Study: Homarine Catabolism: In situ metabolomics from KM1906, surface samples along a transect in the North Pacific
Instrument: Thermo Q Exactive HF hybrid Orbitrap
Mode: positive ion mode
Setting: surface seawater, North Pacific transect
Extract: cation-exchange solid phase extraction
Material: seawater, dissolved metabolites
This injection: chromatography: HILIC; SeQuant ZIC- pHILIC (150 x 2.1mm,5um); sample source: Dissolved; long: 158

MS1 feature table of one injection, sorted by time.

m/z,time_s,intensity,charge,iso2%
251.103,473,2.9e4,-,-
273.254,473,1.5e4,-,-
259.997,474,6.9e4,-,-
113.035,474,2.7e4,-,-
106.053,474,2.6e4,-,-
240.952,474,2.4e4,-,-
188.032,474,2.0e4,-,-
129.074,474,1.7e4,-,-
137.046,475,2.2e4,-,-
414.950,475,2.1e4,-,-
137.130,475,2.1e4,-,-
160.097,475,2.0e4,-,-
392.935,475,2.0e4,-,-
192.093,475,1.9e4,-,-
242.046,475,1.8e4,-,-
520.356,475,1.6e4,-,-
122.072,475,1.5e4,-,-
192.123,475,1.5e4,-,-
295.058,476,2.4e4,-,-
135.055,477,7.7e4,-,-
112.040,477,7.1e4,-,-
234.134,477,1.9e4,-,-
258.963,477,1.8e4,-,-
113.060,477,1.6e4,-,-
416.374,477,1.5e4,-,-
125.108,478,5.3e4,-,-
115.047,478,5.0e4,-,-
112.076,478,5.0e4,-,-
430.058,478,3.3e4,-,-
209.119,478,2.0e4,-,-
144.102,478,2.0e4,-,-
158.137,478,1.8e4,-,-
96.033,478,1.6e4,-,-
228.123,478,1.5e4,-,-
109.040,479,5.0e4,-,-
98.091,479,2.1e4,-,-
230.175,480,1.8e4,-,-
162.111,480,1.7e4,-,-
114.055,480,1.6e4,-,-
230.098,481,2.3e4,-,-
113.046,481,2.1e4,-,-
179.064,481,1.5e4,-,-
141.066,482,3.7e4,-,-
239.128,482,1.6e4,-,-
117.139,483,3.0e4,-,-
252.080,483,2.1e4,-,-
244.264,483,1.7e4,-,-
191.128,483,1.6e4,-,-
180.102,483,1.6e4,-,-
252.025,483,1.6e4,-,-
216.067,483,3.0e4,-,-
140.037,483,1.6e4,-,-
343.155,483,1.6e4,-,-
338.870,484,2.9e4,-,-
552.872,484,2.1e4,-,-
198.149,484,1.9e4,-,-
186.149,484,1.9e4,-,-
396.395,484,1.7e4,-,-
136.062,485,2.1e4,-,-
84.081,485,1.6e4,-,-
117.111,485,1.5e4,-,-
556.843,486,2.0e4,-,-
196.081,486,1.6e4,-,-
133.105,486,1.5e4,-,-
86.036,487,3.1e4,-,-
125.096,487,1.7e4,-,-
230.065,487,1.5e4,-,-
475.894,488,1.6e4,-,-
213.094,488,1.6e4,-,-
142.080,489,5.7e4,-,-
159.077,489,3.6e4,-,-
123.056,490,2.5e4,-,-
120.056,490,2.4e4,-,-
107.061,490,2.0e4,-,-
151.097,490,1.8e4,-,-
141.983,490,1.7e4,-,-
262.144,491,2.0e4,-,-
198.128,491,1.8e4,-,-
122.072,491,1.5e4,-,-
126.128,492,1.7e4,-,-
397.916,492,1.6e4,-,-
68.050,493,1.7e4,-,-
126.075,493,1.6e4,-,-
240.919,494,3.3e4,-,-
430.025,494,1.8e4,-,-
170.118,494,1.6e4,-,-
175.054,494,1.5e4,-,-
154.050,495,4.7e4,-,-
378.863,495,2.6e4,-,-
279.903,495,2.1e4,-,-
284.295,495,1.5e4,-,-
416.848,496,2.8e4,-,-
251.985,496,1.6e4,-,-
334.944,496,1.5e4,-,-
183.149,496,1.5e4,-,-
130.134,496,1.5e4,-,-
114.067,496,1.5e4,-,-
148.097,497,5.3e4,-,-
144.081,497,1.9e4,-,-
89.060,497,1.9e4,-,-
356.280,497,1.5e4,-,-
137.082,497,1.4e4,-,-
121.032,497,5.9e4,-,-
97.017,497,5.4e4,-,-
300.885,497,4.4e4,-,-
168.066,498,2.9e4,-,-
84.058,498,2.7e4,-,-
80.949,498,1.8e4,-,-
208.170,498,1.5e4,-,-
356.881,499,5.8e4,-,-
193.010,499,3.9e4,-,-
227.284,499,2.1e4,-,-
202.922,499,1.9e4,-,-
129.102,499,1.7e4,-,-
132.121,499,1.5e4,-,-
216.160,499,1.5e4,-,-
179.064,500,2.0e4,-,-
220.118,500,1.7e4,-,-
123.067,500,1.6e4,-,-
280.900,500,1.4e4,-,-
71.050,501,1.5e4,-,-
107.050,502,5.4e4,-,-
222.113,503,4.6e4,-,-
218.063,503,3.6e4,-,-
357.880,503,1.6e4,-,-
198.113,503,1.5e4,-,-
170.118,503,1.5e4,-,-
136.112,503,1.5e4,-,-
252.144,504,2.8e4,-,-
199.018,504,2.3e4,-,-
161.093,504,2.0e4,-,-
96.033,504,2.0e4,-,-
106.066,504,1.8e4,-,-
175.054,504,1.5e4,-,-
109.076,505,2.2e4,-,-
127.075,505,1.5e4,-,-
142.080,506,3.0e4,-,-
318.028,506,1.9e4,-,-
239.149,506,1.6e4,-,-
202.144,506,1.5e4,-,-
249.185,506,1.5e4,-,-
156.038,507,2.2e4,-,-
117.103,507,1.9e4,-,-
276.128,508,2.9e4,-,-
205.119,508,2.2e4,-,-
134.081,508,2.1e4,-,-
207.049,508,2.0e4,-,-
113.033,508,1.9e4,-,-
129.077,508,1.9e4,-,-
504.794,508,1.8e4,-,-
316.285,508,1.7e4,-,-
138.028,509,4.4e4,-,-
285.145,509,2.2e4,-,-
268.154,509,1.8e4,-,-
286.117,509,1.8e4,-,-
136.062,509,1.6e4,-,-
95.019,509,1.6e4,-,-
337.983,510,5.0e4,-,-
156.051,510,4.4e4,-,-
165.924,510,3.6e4,-,-
197.115,510,2.9e4,-,-
155.118,510,2.6e4,-,-
107.061,510,1.8e4,-,-
213.094,510,1.8e4,-,-
167.922,511,4.6e4,-,-
258.118,511,3.3e4,-,-
439.892,511,2.6e4,-,-
140.871,511,2.3e4,-,-
132.066,511,2.2e4,-,-
144.063,511,2.1e4,-,-
128.107,511,2.1e4,-,-
216.107,511,1.9e4,-,-
342.107,511,1.8e4,-,-
149.971,512,2.9e4,-,-
114.055,512,2.3e4,-,-
112.040,512,2.1e4,-,-
111.081,512,1.9e4,-,-
217.118,512,1.9e4,-,-
225.087,512,1.6e4,-,-
188.948,512,1.5e4,-,-
416.374,512,1.5e4,-,-
147.973,512,2.6e4,-,-
420.847,512,1.8e4,-,-
318.939,512,1.7e4,-,-
313.176,512,1.7e4,-,-
330.712,512,1.6e4,-,-
225.135,512,1.6e4,-,-
230.175,512,1.5e4,-,-
335.987,513,5.2e4,-,-
142.869,513,2.0e4,-,-
164.092,513,2.0e4,-,-
441.889,513,1.6e4,-,-
243.958,514,1.6e4,-,-
236.149,515,5.1e4,-,-
422.845,515,2.3e4,-,-
196.081,515,2.1e4,-,-
212.165,515,1.5e4,-,-
102.067,515,1.5e4,-,-
265.118,515,1.5e4,-,-
122.032,516,2.2e4,-,-
227.280,516,2.0e4,-,-
73.077,517,5.8e4,-,-
188.128,517,1.7e4,-,-
187.144,517,1.6e4,-,-
173.092,517,1.5e4,-,-
179.064,518,1.7e4,-,-
106.075,518,1.7e4,-,-
136.022,520,6.7e4,-,-
165.058,520,4.9e4,-,-
180.102,520,2.2e4,-,-
680.481,520,1.7e4,-,-
165.139,520,1.7e4,-,-
142.080,521,3.9e4,-,-
332.186,521,2.2e4,-,-
108.045,522,1.5e4,-,-
366.373,522,1.5e4,-,-
125.082,522,1.4e4,-,-
129.066,524,2.4e4,-,-
384.359,524,1.8e4,-,-
708.512,524,1.8e4,-,-
170.100,525,5.3e4,-,-
176.068,525,3.2e4,-,-
79.125,525,2.4e4,-,-
314.147,525,1.9e4,-,-
131.163,525,1.7e4,-,-
210.093,525,1.6e4,-,-
357.099,526,2.1e4,-,-
170.154,526,1.8e4,-,-
473.898,526,1.7e4,-,-
164.971,526,1.6e4,-,-
358.877,526,1.6e4,-,-
141.955,526,1.5e4,-,-
215.079,527,3.7e4,-,-
294.973,527,1.9e4,-,-
479.865,527,1.7e4,-,-
154.086,528,1.8e4,-,-
295.129,528,1.6e4,-,-
189.123,528,1.5e4,-,-
171.186,528,1.5e4,-,-
185.154,528,1.5e4,-,-
81.135,528,1.5e4,-,-
230.048,529,3.0e4,-,-
456.884,529,1.5e4,-,-
122.072,530,2.1e4,-,-
130.123,530,1.9e4,-,-
115.051,530,1.7e4,-,-
352.909,531,1.5e4,-,-
378.863,532,3.0e4,-,-
279.903,532,2.2e4,-,-
123.117,532,2.0e4,-,-
430.025,532,1.8e4,-,-
122.060,532,1.5e4,-,-
224.128,533,2.1e4,-,-
140.143,533,1.9e4,-,-
115.076,533,1.9e4,-,-
318.939,533,1.6e4,-,-
315.921,533,1.5e4,-,-
115.087,533,1.4e4,-,-
229.082,534,2.4e4,-,-
402.885,534,2.0e4,-,-
203.956,534,1.8e4,-,-
120.081,534,1.8e4,-,-
186.953,535,3.4e4,-,-
107.061,535,2.0e4,-,-
136.062,536,1.8e4,-,-
153.077,536,1.7e4,-,-
188.032,536,1.5e4,-,-
127.050,537,6.5e4,-,-
107.967,537,3.9e4,-,-
116.053,537,1.6e4,-,-
88.051,538,3.7e4,-,-
144.066,538,2.5e4,-,-
188.027,538,2.3e4,-,-
202.922,538,2.3e4,-,-
106.066,538,2.0e4,-,-
284.295,538,1.8e4,-,-
73.040,538,1.5e4,-,-
278.203,538,1.5e4,-,-
213.060,539,5.6e4,-,-
300.885,539,5.4e4,-,-
240.919,539,4.2e4,-,-
234.918,539,3.6e4,-,-
166.975,539,2.5e4,-,-
96.958,539,1.9e4,-,-
384.359,539,1.8e4,-,-
156.085,539,1.8e4,-,-
158.081,539,1.7e4,-,-
136.076,539,1.6e4,-,-
168.946,540,4.2e4,-,-
127.087,540,3.3e4,-,-
235.042,540,3.1e4,-,-
338.870,540,2.7e4,-,-
162.985,540,2.7e4,-,-
438.830,540,2.2e4,-,-
369.135,540,2.1e4,-,-
255.021,540,2.0e4,-,-
144.081,540,1.8e4,-,-
202.180,540,1.8e4,-,-
356.881,541,7.6e4,1,-
130.050,541,2.6e4,-,-
118.050,541,2.5e4,-,-
182.048,541,2.4e4,-,-
266.100,541,2.3e4,-,-
280.900,541,1.8e4,-,-
145.170,541,1.7e4,-,-
205.947,541,1.6e4,-,-
164.092,541,1.6e4,-,-
139.112,541,1.5e4,-,-
194.103,542,2.9e4,-,-
227.280,542,1.9e4,-,-
475.894,542,1.6e4,-,-
353.906,542,1.6e4,-,-
397.916,543,2.0e4,-,-
96.033,543,1.9e4,-,-
225.087,543,1.5e4,-,-
100.040,543,4.9e4,-,-
78.956,543,2.3e4,-,-
340.349,543,2.1e4,-,-
395.053,544,1.8e4,-,-
186.113,544,1.8e4,-,-
157.029,544,1.7e4,-,-
60.058,545,3.9e4,-,-
137.984,545,3.3e4,-,-
125.096,545,1.8e4,-,-
98.091,545,1.6e4,-,-
202.108,545,1.4e4,-,-
124.112,546,2.6e4,-,-
106.075,546,1.9e4,-,-
222.950,546,1.5e4,-,-
291.069,546,1.5e4,-,-
195.000,547,5.7e4,-,-
316.189,547,3.3e4,-,-
416.847,547,3.2e4,-,-
123.067,547,1.8e4,-,-
352.910,547,1.8e4,-,-
114.067,547,1.6e4,-,-
87.064,547,1.5e4,-,-
256.118,548,2.4e4,-,-
135.017,548,2.2e4,-,-
136.112,548,1.5e4,-,-
275.928,548,1.5e4,-,-
120.096,549,3.5e4,-,-
142.004,549,2.2e4,-,-
162.929,549,2.1e4,-,-
179.064,549,1.9e4,-,-
164.092,549,1.7e4,-,-
131.163,549,1.6e4,-,-
153.077,549,1.6e4,-,-
416.374,549,1.5e4,-,-
76.103,550,6.8e4,-,-
167.079,550,3.5e4,-,-
75.097,550,2.2e4,-,-
98.061,550,1.7e4,-,-
102.067,550,1.7e4,-,-
106.053,550,1.7e4,-,-
130.134,550,1.6e4,-,-
140.143,550,1.6e4,-,-
109.065,550,1.5e4,-,-
210.930,551,1.7e4,-,-
201.092,551,1.7e4,-,-
140.021,551,1.6e4,-,-
152.071,552,1.8e4,-,-
414.839,552,1.5e4,-,-
373.095,553,4.8e4,-,-
276.895,553,3.3e4,-,-
336.862,553,1.9e4,-,-
418.153,554,3.3e4,-,-
145.097,554,2.1e4,-,-
125.119,554,1.9e4,-,-
128.107,554,1.7e4,-,-
105.068,554,1.7e4,-,-
168.066,554,1.5e4,-,-
340.349,555,2.5e4,-,-
476.857,555,2.2e4,-,-
343.154,555,2.1e4,-,-
227.278,555,1.7e4,-,-
120.102,556,2.4e4,-,-
178.108,556,2.3e4,-,-
217.118,558,2.0e4,-,-
233.872,558,2.2e4,-,-
146.081,558,2.0e4,-,-
124.040,558,1.6e4,-,-
112.040,559,7.5e4,-,-
288.156,559,1.5e4,-,-
324.217,559,1.4e4,-,-
184.061,560,2.6e4,-,-
202.108,560,1.6e4,-,-
147.077,561,2.1e4,-,-
213.094,561,1.9e4,-,-
216.940,561,1.7e4,-,-
257.153,562,5.5e4,-,-
198.011,562,5.2e4,-,-
713.067,562,4.1e4,-,-
121.975,562,3.9e4,-,-
718.023,562,3.5e4,-,-
720.020,562,3.1e4,-,-
711.070,562,2.3e4,-,-
720.981,562,2.1e4,-,-
104.024,562,2.0e4,-,-
263.952,562,1.8e4,-,-
